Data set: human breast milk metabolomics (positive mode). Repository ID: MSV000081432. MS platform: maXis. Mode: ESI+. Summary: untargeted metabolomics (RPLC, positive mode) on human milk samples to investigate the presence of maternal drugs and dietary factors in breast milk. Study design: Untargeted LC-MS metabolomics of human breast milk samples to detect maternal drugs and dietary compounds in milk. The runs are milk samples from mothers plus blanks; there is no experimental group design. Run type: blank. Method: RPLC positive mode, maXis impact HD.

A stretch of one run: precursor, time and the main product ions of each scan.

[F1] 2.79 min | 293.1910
84.0808:19 102.0918:48 123.1170:37 128.1069:17 145.0517:100 147.0543:17 184.1015:14 202.1091:99 203.1112:41 228.1248:30

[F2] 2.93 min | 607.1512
146.0643:7 286.6867:7 289.7577:7 301.0733:100 302.0763:34 303.0720:13 307.0891:17 329.0691:16 330.0632:9 424.8854:7

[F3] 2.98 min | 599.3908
159.0633:22 184.1698:73 202.1059:21 216.1227:100 217.1292:17 285.1839:32 298.2015:36 385.2709:44 499.2980:21 599.3895:82

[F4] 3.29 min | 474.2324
99.0418:8 115.0443:6 123.1163:8 159.0277:10 159.0652:24 203.0501:8 216.1231:100 218.0703:6 260.1137:28 474.2328:6

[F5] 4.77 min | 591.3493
233.1340:24 278.1907:100 279.1933:27

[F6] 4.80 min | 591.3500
105.0704:6 117.0712:5 155.0866:4 191.0843:6 205.1022:4 233.1339:22 234.1380:6 278.1912:100 279.1947:21

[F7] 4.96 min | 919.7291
118.1372:100 198.1257:65 226.1226:96 245.1398:72 355.1754:83 397.7249:65 406.0975:64 418.7487:70 460.2601:72 769.4363:68

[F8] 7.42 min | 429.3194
139.0759:11 158.0744:9 164.9224:10 180.9155:10 222.8547:10 233.9909:10 272.1575:11 311.2943:11 315.2005:10 429.3200:100

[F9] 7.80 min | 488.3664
80.9507:30 176.9934:30 292.8998:29 295.8636:29 301.1353:38 311.2921:28 322.8662:26 417.3027:36 448.8061:30 488.3652:100

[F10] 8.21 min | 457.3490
113.0574:6 155.1513:6 163.0513:6 173.1034:6 238.1903:6 261.9962:5 327.2199:6 405.7452:5 454.6779:6 457.3490:100

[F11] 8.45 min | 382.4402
124.1207:11 167.1049:12 184.8881:19 207.1846:11 214.2503:41 217.1208:11 276.2461:14 324.1608:12 324.3329:11 382.4415:100

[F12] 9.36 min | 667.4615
87.0477:100 160.9186:25 184.8953:25 244.8450:25 266.9885:26 332.9275:26 369.7995:26 414.7843:30 417.2500:33 646.4449:49

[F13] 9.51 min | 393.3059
97.8712:9 101.0290:9 133.1032:10 149.0273:100 150.0324:14 158.9694:10 174.9923:14 184.8947:10 186.1274:9 391.2880:9

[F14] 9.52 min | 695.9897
87.0458:100 200.1283:43 203.1339:74 204.1358:55 255.1605:44 341.2019:43 350.8020:44 475.2922:48 649.4316:43 675.4664:61

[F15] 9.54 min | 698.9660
87.0457:17 177.1268:16 205.0456:12 255.1574:14 284.8261:19 301.1418:15 365.1122:16 675.4573:20 675.9641:25 698.9674:100

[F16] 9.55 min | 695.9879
97.0706:70 175.1344:78 203.1388:74 208.9237:92 281.1100:77 417.2509:82 418.2545:68 675.4689:100 675.9572:75 676.4650:73

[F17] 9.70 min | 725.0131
87.0475:100 117.0939:35 145.0894:45 203.1347:77 229.1419:24 319.2253:41 341.2008:29 475.2948:23 515.3557:25 531.3132:23

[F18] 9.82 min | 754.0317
87.0468:100 203.1325:42 226.9635:35 319.2200:34 359.2225:22 365.1149:32 418.2758:23 475.2902:24 536.9755:21 733.5020:23

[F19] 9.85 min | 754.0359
87.0485:100 158.9696:52 175.1434:50 200.1294:64 203.1343:98 261.1750:59 352.8166:60 399.2458:50 457.2797:63 591.3975:69

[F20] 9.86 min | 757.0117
87.0474:19 90.0671:16 115.0795:12 203.1341:26 252.8849:13 352.8338:13 416.3637:15 417.2531:21 515.3246:12 757.0156:100

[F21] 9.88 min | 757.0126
87.0463:13 107.9688:12 184.0794:14 203.1354:25 216.9283:13 284.8171:11 417.2589:11 591.3849:11 755.5009:13 757.0118:100

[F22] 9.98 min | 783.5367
87.0454:51 88.0499:30 145.0866:41 200.1255:38 203.1313:100 262.1795:41 319.2108:38 341.1966:33 475.2853:44 591.3802:29

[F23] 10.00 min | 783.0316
87.0448:60 145.0881:27 200.1226:37 203.1285:100 261.1660:48 359.2056:32 417.2466:34 475.2831:52 533.3340:28 765.4885:28

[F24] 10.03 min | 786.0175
87.0440:15 88.0488:11 146.9867:8 200.1199:15 203.1285:13 359.2014:7 417.2420:13 515.3205:8 763.0450:11 786.0112:100

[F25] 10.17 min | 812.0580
87.0456:100 145.0877:62 157.1221:34 200.1252:40 203.1292:81 233.1750:30 417.2484:48 457.2811:30 791.5272:31 792.0665:32

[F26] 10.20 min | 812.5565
59.0482:55 87.0448:99 157.1262:77 200.1238:99 204.1282:80 233.1725:58 320.2141:54 417.2434:57 765.4890:55 792.0425:100

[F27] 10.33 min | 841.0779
87.0451:89 117.0915:100 145.0853:42 203.1301:78 226.9542:37 305.1675:31 319.2158:33 341.1975:35 417.2498:31 475.2868:33

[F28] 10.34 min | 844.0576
87.0477:12 107.9716:13 117.0929:12 203.1278:34 216.9280:13 229.1402:20 417.2408:16 535.3195:13 820.5574:14 844.0540:100

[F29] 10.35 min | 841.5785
87.0442:100 117.0912:65 175.1370:47 200.1199:41 203.1286:66 226.9540:60 258.1606:45 261.1721:45 417.2401:38 515.3154:43

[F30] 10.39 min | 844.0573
87.0436:31 200.1230:27 221.0661:17 266.1280:17 287.1786:16 437.7781:18 475.2814:19 478.1030:16 820.5535:17 844.0571:100

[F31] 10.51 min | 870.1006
87.0455:100 157.1202:34 175.1336:45 200.1223:37 203.1268:48 226.9505:27 261.1683:33 320.2175:22 342.1915:22 823.5290:26

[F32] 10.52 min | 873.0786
87.0443:23 200.1245:10 203.1301:21 226.9479:11 261.1714:11 319.2094:10 345.2244:9 399.2361:11 417.2488:9 873.0782:100

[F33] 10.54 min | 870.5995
87.0446:94 117.0894:71 200.1208:86 203.1260:100 226.9518:64 229.1467:60 261.1703:85 287.1816:57 362.9309:57 475.2863:55

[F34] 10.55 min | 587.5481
80.9470:6 87.0437:6 163.0006:7 177.1201:6 216.9196:10 226.9523:14 327.0258:7 476.2960:6 585.4891:6 587.5469:100

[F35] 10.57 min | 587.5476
87.0436:5 158.9623:4 162.9965:5 190.1008:4 247.1043:4 352.8218:4 420.1245:4 485.9443:4 585.4806:5 587.5476:100

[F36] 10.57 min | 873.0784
101.1026:15 127.0429:12 200.1217:21 203.1320:19 243.1301:10 362.9288:14 365.1203:10 417.2385:16 475.2917:17 873.0776:100

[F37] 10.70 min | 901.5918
87.0443:39 115.0762:18 200.1201:16 221.1394:14 261.1736:21 319.2180:15 474.2887:14 475.3629:15 899.1434:20 901.5983:100

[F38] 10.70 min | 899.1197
87.0449:67 200.1178:68 203.1269:100 226.9527:44 261.1694:94 293.8420:39 417.2460:67 475.2827:40 649.4221:50 878.5850:42

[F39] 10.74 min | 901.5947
87.0420:62 117.0916:47 200.1224:28 203.1251:21 371.2357:17 399.2285:27 417.2487:16 457.2704:20 816.5917:15 901.5930:100

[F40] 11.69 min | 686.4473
87.0439:68 90.9802:32 123.1195:42 216.9216:44 255.1946:35 365.2149:32 539.3608:40 670.7858:35 683.5591:35 686.4424:100

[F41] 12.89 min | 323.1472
149.1418:17 153.9946:16 158.0842:14 172.0984:25 209.1543:16 246.1897:16 251.1243:14 251.9179:14 252.9064:14 323.1461:100

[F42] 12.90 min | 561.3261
162.9979:17 197.0507:18 198.9920:16 217.0791:16 306.1537:18 357.0989:16 515.3181:31 559.3810:74 559.5176:100 561.3244:85

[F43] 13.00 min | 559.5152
151.0045:2 158.9674:2 171.1315:2 240.0803:3 301.7658:2 412.3013:2 515.3163:2 557.4432:4 557.5084:2 559.5148:100
